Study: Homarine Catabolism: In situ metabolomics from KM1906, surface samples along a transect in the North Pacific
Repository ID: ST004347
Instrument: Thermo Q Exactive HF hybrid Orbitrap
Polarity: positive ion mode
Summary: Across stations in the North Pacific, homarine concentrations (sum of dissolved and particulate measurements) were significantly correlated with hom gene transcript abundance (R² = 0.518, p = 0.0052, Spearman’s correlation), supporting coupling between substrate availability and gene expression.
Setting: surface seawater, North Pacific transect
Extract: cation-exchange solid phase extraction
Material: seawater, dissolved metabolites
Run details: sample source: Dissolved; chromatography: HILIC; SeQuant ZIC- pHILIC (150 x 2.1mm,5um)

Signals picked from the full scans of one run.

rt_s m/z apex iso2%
824 116.002 3.6e4 -
824 375.938 2.4e4 -
824 353.905 1.8e4 -
825 390.964 2.7e4 -
827 142.948 6.9e4 -
827 318.028 1.8e4 -
827 99.067 1.7e4 -
828 227.546 1.8e4 -
829 106.972 2.8e4 -
829 242.907 2.1e4 -
830 217.950 1.7e4 -
832 129.957 2.3e4 -
832 186.912 1.9e4 -
834 244.933 2.0e4 -
835 77.039 2.9e4 -
835 194.988 2.6e4 -
835 344.892 2.3e4 -
835 440.906 1.9e4 -
835 125.082 1.8e4 -
837 164.930 4.8e4 -
838 392.960 1.9e4 -
838 357.099 1.8e4 -
840 178.123 1.7e4 -
841 364.935 2.4e4 -
842 251.985 2.6e4 -
842 247.968 2.5e4 -
842 313.984 2.0e4 -
842 143.011 1.9e4 -
842 82.014 1.7e4 -
843 465.985 2.4e4 -
844 387.938 4.6e4 -
844 329.018 2.3e4 -
844 602.881 2.2e4 -
844 444.003 1.7e4 -
845 309.973 4.3e4 -
845 318.939 3.6e4 -
845 262.939 2.6e4 -
845 456.883 2.2e4 -
845 642.874 1.7e4 -
846 268.947 1.0e5 -
